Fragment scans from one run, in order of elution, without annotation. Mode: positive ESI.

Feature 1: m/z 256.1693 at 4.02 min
239.146 100
191.169 24
174.988 22
101.095 17
198.922 15
254.260 13
151.096 12
133.081 11
201.039 10
236.946 10
207.053 8

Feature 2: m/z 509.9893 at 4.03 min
498.494 100
507.500 64
508.009 27
406.831 22
150.967 21
395.484 20
325.143 17
483.344 13
474.184 13
352.794 13
471.063 12
448.834 11
451.991 11
447.952 11

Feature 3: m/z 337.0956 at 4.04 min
319.291 100
252.885 84
257.228 71
316.898 36
113.962 22
208.080 21
276.044 16

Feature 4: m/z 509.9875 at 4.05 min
507.501 100
498.506 44
454.012 27
283.963 25
507.998 22
469.836 22
461.947 22
306.858 18
480.982 18
455.783 18
480.466 17
229.928 17
453.953 17
464.291 17

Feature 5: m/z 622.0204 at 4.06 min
622.027 100
605.783 23
506.333 19
392.876 17
354.335 17
246.921 16
408.118 15
575.746 15
229.033 13
486.840 13
521.857 13
571.746 13
550.030 13
349.967 13

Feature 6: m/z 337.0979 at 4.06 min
320.898 100
335.216 100
277.219 66
325.356 66
308.908 65
314.927 55
292.907 44
327.920 44
239.237 39
262.948 35
330.918 32
326.926 30
294.906 24
252.059 13

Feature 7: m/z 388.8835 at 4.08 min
370.879 100
386.883 88
350.889 76
338.892 73
368.885 69
204.881 45
274.890 42
335.864 40
386.260 39
330.880 35
368.938 34
343.870 31
297.019 30
308.918 30

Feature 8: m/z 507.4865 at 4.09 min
498.489 100
306.371 82
481.867 80
374.845 72
395.481 70
366.902 59
498.987 58
285.881 56
451.488 55
410.896 50
398.937 49
470.798 48
373.839 47
470.933 47

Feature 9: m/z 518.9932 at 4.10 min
507.500 100
498.484 55
510.016 44
508.000 40
256.966 37
516.495 31
395.065 29
486.100 29
449.834 28
413.902 27
233.080 27
469.801 27
476.829 27
472.009 27

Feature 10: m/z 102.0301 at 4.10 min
84.960 100
79.018 74
88.023 54
97.026 51

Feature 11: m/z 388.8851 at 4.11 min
370.883 100
310.912 85
326.306 84
215.929 83
334.863 75
251.908 74
319.877 58
318.850 53
256.882 52
285.905 49
314.855 49
314.839 44
257.941 41
370.336 41

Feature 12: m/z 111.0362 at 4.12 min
79.017 100
88.022 41
97.029 38
99.011 35
87.004 30
88.005 21
96.007 20
90.013 19
74.975 9
99.886 4

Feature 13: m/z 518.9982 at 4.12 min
498.493 100
507.499 75
339.974 38
516.536 34
516.673 29
508.494 27
464.992 24
497.800 23
501.140 23
472.800 22
399.972 21
402.283 21
256.958 21
509.001 21

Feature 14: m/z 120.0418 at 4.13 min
84.960 100
102.971 37
99.530 18

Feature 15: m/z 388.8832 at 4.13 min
352.876 100
368.883 91
310.911 57
371.876 55
386.895 49
370.884 47
359.881 37
308.923 34
353.111 34
291.894 33
338.886 31
328.927 30
332.855 28
269.865 26

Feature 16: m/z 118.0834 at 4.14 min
118.086 100
99.003 26

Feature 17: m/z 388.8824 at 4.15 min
368.883 100
370.879 99
330.887 77
379.896 66
327.850 65
315.865 58
274.894 54
368.853 52
340.895 49
349.872 48
335.861 46
337.773 46
318.858 45
360.877 45

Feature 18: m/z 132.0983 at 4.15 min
132.102 100
86.276 3

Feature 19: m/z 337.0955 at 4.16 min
337.100 100
291.158 36
293.869 30
308.910 29
264.837 24
319.878 22
335.141 20
259.122 19
287.870 17
321.103 15
310.899 8

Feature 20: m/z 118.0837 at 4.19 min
118.087 100
113.033 11

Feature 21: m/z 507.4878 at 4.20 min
498.481 100
320.983 64
505.971 51
487.049 49
389.885 48
395.480 46
454.930 46
314.388 45
316.820 45
446.862 45
328.910 44
498.794 44
437.762 43
274.890 38

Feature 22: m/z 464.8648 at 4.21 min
447.865 100
464.868 96
428.852 67
314.849 60
410.851 60
368.897 58
402.253 58
374.828 58
446.854 57
282.907 50
388.887 47
189.040 42
435.838 42
342.806 41

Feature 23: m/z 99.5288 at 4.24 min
88.027 100
80.992 55
97.009 52
97.933 28

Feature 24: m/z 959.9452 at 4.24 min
605.005 100
677.313 93
875.157 68
925.562 67
710.683 64
929.609 56
883.905 55
659.677 54
769.199 44
247.926 40
788.374 40
956.737 21

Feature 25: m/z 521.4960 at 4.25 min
507.497 100
516.499 41
168.975 40
328.317 34
491.818 34
325.823 33
449.330 28
370.831 27
507.988 26
435.825 25
227.923 24
406.246 24
451.343 23
454.836 23

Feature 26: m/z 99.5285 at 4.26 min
88.022 100
97.029 25
96.008 18
89.022 15
79.016 7
91.095 3

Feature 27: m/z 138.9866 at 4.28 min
102.968 100
84.960 80
120.980 48
134.942 24

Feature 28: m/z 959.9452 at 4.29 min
800.227 100
781.400 90
854.445 79
943.970 75
786.650 67
874.645 65
857.613 54
786.603 53
727.676 52
521.291 48
825.968 48
794.675 38
922.635 37
896.568 36

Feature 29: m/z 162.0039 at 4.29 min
162.006 100
125.982 33
84.953 23
143.967 23
119.951 9
85.059 9

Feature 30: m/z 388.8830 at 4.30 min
352.866 100
316.846 89
387.237 67
307.908 58
360.362 54
253.913 53
380.852 51
368.888 47
369.886 45
318.840 44
157.066 42
337.163 37
315.839 36
329.896 35

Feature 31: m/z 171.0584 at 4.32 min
171.060 100
126.042 26
111.081 13
149.936 9
131.929 6

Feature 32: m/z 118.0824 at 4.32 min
115.501 100

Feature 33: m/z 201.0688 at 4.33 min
201.071 100
176.983 10
181.990 8
184.125 6
159.965 5
158.970 4
156.977 3

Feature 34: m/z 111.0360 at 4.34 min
87.003 100
79.020 82
88.024 57
100.034 47
97.990 42
74.929 35
97.028 16
78.001 7

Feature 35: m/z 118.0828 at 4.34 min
118.084 100
105.517 12

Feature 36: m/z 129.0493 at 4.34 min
129.050 100
112.004 14

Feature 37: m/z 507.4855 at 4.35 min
507.487 100
498.487 42
336.960 31
488.330 31
321.384 31
498.988 31
290.897 30
472.789 29
373.309 27
498.677 26
438.999 24
427.419 21
204.989 20
381.859 20

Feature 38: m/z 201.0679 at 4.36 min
201.072 100
174.091 12

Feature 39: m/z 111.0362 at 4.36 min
97.029 100
88.021 68
99.013 53
96.000 50
92.940 47
93.954 36
90.045 25
82.023 14

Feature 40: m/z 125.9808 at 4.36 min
88.931 100
98.990 52

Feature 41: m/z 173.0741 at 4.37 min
173.077 100
115.002 9
106.960 7
156.961 5
97.081 2

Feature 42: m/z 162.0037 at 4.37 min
162.007 100
84.957 36
103.029 27
137.985 15
125.985 15
145.020 14
143.993 11
79.052 4

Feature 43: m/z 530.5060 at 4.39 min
507.493 100
463.302 34
499.023 34
341.905 31
462.820 31
274.942 31
466.819 30
349.882 29
233.907 28
132.987 27
483.491 27
436.348 26
520.494 25
491.044 25

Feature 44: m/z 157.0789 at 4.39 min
157.081 100
104.031 10

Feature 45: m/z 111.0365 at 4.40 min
88.023 100
97.028 89
79.017 34
88.089 30
87.003 26
108.022 25
100.883 10
99.020 7
74.974 3

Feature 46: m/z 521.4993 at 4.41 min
507.487 100
498.982 50
508.001 50
395.481 41
277.016 35
510.004 35
311.918 34
516.494 34
268.908 33
205.913 30
404.997 29
454.811 29
396.955 28
383.359 27

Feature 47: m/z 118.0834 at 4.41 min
118.085 100
79.000 19

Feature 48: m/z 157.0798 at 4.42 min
157.083 100
129.105 28
143.983 26
147.050 22
146.043 12
124.975 10

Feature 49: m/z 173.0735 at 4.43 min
163.967 100
126.967 76

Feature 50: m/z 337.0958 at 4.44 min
307.901 100
274.902 56
201.014 50
290.917 50
235.879 48
272.886 43
307.131 43
335.123 43
308.900 42
134.092 39
334.844 37
243.883 26
330.914 23
331.104 14

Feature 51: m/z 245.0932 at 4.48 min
124.085 100
112.048 84
229.010 61

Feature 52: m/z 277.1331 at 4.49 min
251.081 100
271.957 89
266.949 81
261.906 65
236.063 63
233.062 41
207.051 35
172.961 30
248.947 29
236.296 19
236.013 18
233.910 13

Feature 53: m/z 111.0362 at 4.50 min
100.028 100
105.015 96
78.001 87
99.003 86
91.028 67
108.958 61
74.975 54
103.048 11

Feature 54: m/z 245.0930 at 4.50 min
182.932 100
208.959 88
227.035 67
115.950 27

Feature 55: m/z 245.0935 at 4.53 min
224.934 100
214.940 88
186.363 12
193.523 12

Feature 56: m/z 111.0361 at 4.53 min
79.019 100
88.022 46
97.028 44
108.008 35
79.054 28
99.010 26
98.926 14

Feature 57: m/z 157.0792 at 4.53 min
157.082 100
134.977 52
142.986 48
102.970 38
126.023 38
115.968 28

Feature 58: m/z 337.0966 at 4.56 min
311.876 100
281.921 98
101.057 94
283.130 89
272.894 84
329.881 78
157.121 65
319.058 47
278.941 42
320.978 39
335.200 21

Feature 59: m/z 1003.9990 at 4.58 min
943.995 100
945.006 37
767.639 31
870.711 31
674.151 24
900.539 23
717.728 19
896.063 17
944.152 17
890.139 17
944.054 14
815.696 14
957.191 14
945.972 12

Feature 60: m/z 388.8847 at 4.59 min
388.889 100
316.845 60
310.918 45
348.895 37
386.905 37
367.895 36
332.853 30
368.883 30
339.397 30
362.367 28
301.905 23
370.887 23
371.220 23
257.915 22

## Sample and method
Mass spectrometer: maXis
Study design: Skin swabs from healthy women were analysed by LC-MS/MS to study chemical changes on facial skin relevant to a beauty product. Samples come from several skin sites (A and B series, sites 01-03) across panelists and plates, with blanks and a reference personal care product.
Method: C18 reverse phase, ESI positive, maXis
Run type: pooled QC
Title: Shiseido skin samples
